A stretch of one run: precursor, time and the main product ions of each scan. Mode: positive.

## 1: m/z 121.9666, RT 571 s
121.9663[100%]
122.0983[80%]

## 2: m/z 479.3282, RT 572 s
98.9845[54%]
116.9945[6%]
124.9372[6%]
137.1321[4%]
311.1276[8%]
335.1661[4%]
431.3376[5%]
435.3548[7%]
465.3783[4%]
479.3245[100%]

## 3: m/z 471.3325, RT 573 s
97.0992[6%]
132.9867[6%]
149.1297[5%]
171.0094[6%]
260.0059[8%]
307.1030[5%]
425.2486[5%]
426.4128[5%]
469.2118[6%]
471.3290[100%]

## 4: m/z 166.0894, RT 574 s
83.0618[3%]
84.0433[3%]
124.0873[100%]
125.0786[11%]
126.0769[3%]
142.9687[2%]
148.0857[5%]

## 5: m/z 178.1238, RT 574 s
119.0467[18%]
162.1000[4%]
178.1261[100%]

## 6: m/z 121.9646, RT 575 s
83.0723[20%]
105.0697[8%]
107.0606[14%]
121.9654[100%]

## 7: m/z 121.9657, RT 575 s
82.0661[6%]
95.0612[12%]
105.0627[6%]
121.9672[100%]

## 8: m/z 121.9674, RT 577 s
121.0540[8%]
121.0796[7%]
121.9664[100%]
122.0649[9%]
122.0960[16%]

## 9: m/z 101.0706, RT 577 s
84.0819[3%]
101.0704[100%]

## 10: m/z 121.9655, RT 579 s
105.0691[13%]
121.9654[100%]

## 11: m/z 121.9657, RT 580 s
91.0539[17%]
96.0433[17%]
121.9673[100%]

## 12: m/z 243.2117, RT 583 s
85.1017[69%]
119.0820[84%]
133.1006[80%]
199.0953[53%]
199.9631[100%]
226.0781[45%]

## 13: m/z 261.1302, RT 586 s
90.9724[8%]
99.0905[6%]
108.0601[7%]
126.0233[6%]
218.1276[6%]
229.1057[7%]
234.1618[6%]
259.1192[4%]
261.1331[100%]

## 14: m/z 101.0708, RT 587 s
100.0735[16%]
101.0709[100%]
101.1043[4%]

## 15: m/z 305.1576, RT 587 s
80.9469[7%]
91.0542[13%]
103.9521[4%]
170.0253[6%]
191.0198[10%]
212.2392[12%]
223.9989[5%]
303.0988[7%]
303.1442[16%]
305.1576[100%]

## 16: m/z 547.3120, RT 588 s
264.2706[100%]
282.2756[23%]
379.0580[12%]
479.3179[83%]
480.3162[23%]
481.3211[12%]
532.5064[88%]
544.4371[22%]
545.3629[22%]
545.3919[30%]

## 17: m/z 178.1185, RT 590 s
96.0791[4%]
119.0479[20%]
135.0884[6%]
137.0918[4%]
160.0868[5%]
178.1223[100%]

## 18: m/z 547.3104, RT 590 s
211.0466[8%]
264.2748[19%]
352.1772[8%]
479.3199[100%]
480.3305[34%]
531.9268[8%]
544.4351[8%]
545.3558[16%]
545.4030[18%]
547.3095[15%]

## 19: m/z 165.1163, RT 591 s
83.0609[33%]
84.0431[9%]
98.0577[10%]
124.0856[100%]
125.0731[7%]
125.0895[9%]
147.0976[9%]
148.0856[17%]
165.1135[81%]

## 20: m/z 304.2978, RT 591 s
82.0016[16%]
150.0697[12%]
159.0914[14%]
163.0006[11%]
212.2460[12%]
226.1098[10%]
265.1146[15%]
287.2228[14%]
302.3045[23%]
304.3006[100%]

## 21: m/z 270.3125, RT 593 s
128.1416[5%]
132.9858[5%]
134.9987[6%]
153.0065[5%]
213.1420[6%]
227.2594[13%]
230.1370[10%]
252.1412[5%]
254.1478[5%]
270.3141[100%]

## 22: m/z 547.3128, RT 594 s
124.9362[9%]
178.0899[8%]
226.9456[11%]
243.9383[9%]
479.3245[100%]
480.3294[46%]
544.4410[23%]
545.3652[22%]
545.4375[26%]
547.3079[40%]

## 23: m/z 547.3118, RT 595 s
116.0731[6%]
165.0852[6%]
211.0456[6%]
266.2024[5%]
479.3240[100%]
480.3247[22%]
544.4368[10%]
544.8799[5%]
545.3647[22%]
547.3168[20%]

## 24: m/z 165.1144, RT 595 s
80.9493[5%]
83.0601[5%]
84.0477[11%]
107.0842[7%]
124.0859[100%]
147.0960[5%]
148.0852[32%]

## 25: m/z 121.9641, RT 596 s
93.0680[4%]
95.0600[5%]
121.9667[100%]

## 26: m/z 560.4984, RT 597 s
124.0860[29%]
157.1232[13%]
286.1428[15%]
293.0587[9%]
479.3191[9%]
492.9568[9%]
513.3483[11%]
515.3212[10%]
558.4601[13%]
560.5054[100%]

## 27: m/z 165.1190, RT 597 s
83.0592[18%]
84.0453[25%]
84.0645[7%]
111.0770[13%]
120.0928[8%]
124.0870[100%]
125.0764[16%]
126.1150[10%]
147.0927[9%]
150.0664[7%]

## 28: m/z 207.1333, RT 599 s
83.0584[40%]
124.0965[25%]
138.0955[29%]
148.0849[42%]
150.1340[18%]
152.0457[20%]
165.0764[18%]
165.1154[100%]
166.0946[81%]
190.0957[19%]

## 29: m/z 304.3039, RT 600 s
91.0524[77%]
104.0057[87%]
168.0417[100%]
190.0212[57%]
212.2256[83%]
236.9936[63%]
245.1033[83%]
256.2629[63%]
258.0127[70%]
302.3009[90%]

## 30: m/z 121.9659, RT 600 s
103.9574[4%]
105.0680[5%]
121.9655[100%]

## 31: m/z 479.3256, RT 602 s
98.9832[9%]
124.9373[4%]
216.9286[3%]
267.1729[4%]
311.1358[17%]
312.1467[3%]
435.3435[3%]
476.9575[3%]
477.2820[5%]
479.3237[100%]

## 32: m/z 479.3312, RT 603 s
98.9835[5%]
124.9362[8%]
133.0833[2%]
230.0022[2%]
261.1491[3%]
290.0817[2%]
311.1345[8%]
332.9736[2%]
411.0546[2%]
479.3244[100%]

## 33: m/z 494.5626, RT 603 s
98.9839[33%]
158.9667[19%]
171.0309[10%]
177.1212[9%]
358.9448[10%]
369.2037[12%]
435.2750[11%]
435.3575[13%]
492.5587[24%]
494.5674[100%]

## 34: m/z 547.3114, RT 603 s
110.0736[6%]
307.3092[7%]
311.1353[20%]
321.1455[6%]
379.0962[7%]
399.0922[6%]
479.3264[100%]
480.3270[40%]
545.3596[14%]
545.4061[8%]

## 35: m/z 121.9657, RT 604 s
105.0446[3%]
120.0758[3%]
121.9657[100%]

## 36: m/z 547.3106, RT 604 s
253.1383[7%]
311.1361[10%]
375.1797[6%]
459.1798[7%]
479.3246[100%]
480.3262[31%]
481.0143[6%]
545.3663[13%]
545.4471[7%]
547.3087[21%]

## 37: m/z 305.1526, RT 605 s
82.9430[7%]
91.0532[9%]
91.9839[15%]
150.1027[9%]
170.0249[8%]
190.0183[18%]
197.0807[9%]
212.2348[13%]
303.1516[8%]
305.1559[100%]

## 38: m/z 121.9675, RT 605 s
98.1061[2%]
98.9495[5%]
121.9649[100%]

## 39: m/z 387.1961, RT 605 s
90.9808[19%]
163.0966[14%]
184.8917[26%]
247.1202[14%]
283.1476[22%]
316.9796[15%]
341.1850[25%]
385.1461[19%]
385.2575[100%]
385.2883[58%]

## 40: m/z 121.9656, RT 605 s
81.0719[2%]
82.0636[2%]
83.0602[3%]
121.9655[100%]

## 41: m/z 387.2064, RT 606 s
90.9739[8%]
104.0084[8%]
173.9632[7%]
217.0809[6%]
341.0471[8%]
341.1972[9%]
385.1988[7%]
385.2557[24%]
385.2974[14%]
387.2012[100%]

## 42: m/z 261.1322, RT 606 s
158.9661[4%]
193.0270[5%]
203.1792[5%]
261.1327[100%]

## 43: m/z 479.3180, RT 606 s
89.0598[3%]
98.9850[12%]
101.0758[3%]
124.9398[13%]
173.1314[3%]
311.1383[10%]
399.2276[3%]
436.9651[4%]
477.4860[3%]
479.3227[100%]

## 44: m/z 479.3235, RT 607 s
121.0625[3%]
124.9368[5%]
184.8960[5%]
228.0842[4%]
283.1871[3%]
311.1394[16%]
431.3488[5%]
432.3568[3%]
477.3182[4%]
479.3228[100%]

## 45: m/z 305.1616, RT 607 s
90.9729[38%]
91.0558[80%]
104.0011[35%]
113.0580[40%]
170.0299[100%]
190.0250[68%]
191.0146[32%]
212.2380[85%]
236.9920[54%]
258.0157[46%]

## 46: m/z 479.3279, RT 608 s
98.9842[6%]
140.0723[2%]
192.0336[3%]
200.8869[4%]
227.9534[3%]
243.9417[2%]
311.1323[3%]
312.1381[3%]
433.3848[2%]
479.3238[100%]

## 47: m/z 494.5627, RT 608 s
87.0433[9%]
89.0594[6%]
158.8324[5%]
190.9012[5%]
366.8672[5%]
435.3449[7%]
447.8321[5%]
453.3399[5%]
457.3444[9%]
494.5696[100%]

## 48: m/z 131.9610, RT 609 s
86.0453[6%]
86.0944[38%]
88.9989[6%]
121.9654[100%]
131.9635[17%]

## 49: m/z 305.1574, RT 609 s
109.0704[9%]
151.0078[7%]
152.0183[9%]
168.0407[33%]
171.1209[7%]
190.0252[12%]
212.2369[18%]
264.2117[7%]
303.1416[15%]
305.1581[100%]

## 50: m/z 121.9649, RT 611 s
93.0696[3%]
95.0491[4%]
110.0596[4%]
121.9654[100%]

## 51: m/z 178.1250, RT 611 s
91.0532[39%]
119.0481[100%]
120.0787[38%]
135.0897[32%]
147.0951[42%]
162.1295[26%]

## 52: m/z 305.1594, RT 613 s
91.0536[18%]
100.9132[6%]
113.0629[5%]
135.0591[5%]
168.0360[12%]
188.0453[5%]
190.0262[10%]
191.0100[5%]
212.2358[17%]
305.1567[100%]

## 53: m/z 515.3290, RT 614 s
89.0590[55%]
152.1020[47%]
167.0067[42%]
257.2708[40%]
313.8676[60%]
336.8024[42%]
426.3250[42%]
469.3124[100%]
509.8441[44%]
513.4100[65%]

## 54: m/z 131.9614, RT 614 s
86.0964[36%]
103.9542[4%]
121.9657[100%]
131.9628[30%]

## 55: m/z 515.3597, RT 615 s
158.9618[9%]
293.1618[10%]
327.2001[9%]
328.9728[8%]
329.2472[8%]
446.2434[10%]
447.4729[10%]
513.3650[9%]
513.5093[21%]
515.3563[100%]

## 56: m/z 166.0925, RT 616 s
84.0445[7%]
85.0352[8%]
123.0792[7%]
124.0858[100%]
125.0686[19%]
125.0862[10%]
126.0698[7%]
138.1036[5%]
149.0679[3%]
150.0708[4%]

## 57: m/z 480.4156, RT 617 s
89.0596[89%]
133.0594[84%]
220.1336[58%]
256.0616[82%]
311.1361[100%]
326.0202[74%]
344.2292[79%]
416.9241[50%]
435.3518[58%]
457.9599[45%]

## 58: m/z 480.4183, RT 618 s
124.9374[100%]
256.3002[60%]
268.1870[53%]
283.1805[65%]
311.1428[53%]
422.2856[65%]
477.2621[51%]
478.4267[53%]

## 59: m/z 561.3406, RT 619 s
82.0668[6%]
125.0827[7%]
282.2845[13%]
297.1064[10%]
310.3080[8%]
427.0110[9%]
515.3140[15%]
559.2756[9%]
559.3793[100%]
559.5133[36%]

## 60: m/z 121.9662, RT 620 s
110.9498[2%]
121.9657[100%]

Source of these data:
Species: Homo sapiens
MS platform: maXis
Study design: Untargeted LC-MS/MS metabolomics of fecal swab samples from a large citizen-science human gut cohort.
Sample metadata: clinical group: unhealthy (not otherwise specified); material: feces; extract: 90% ethanol, resuspended in 50% methanol
Study: AmericanGut3K dataset
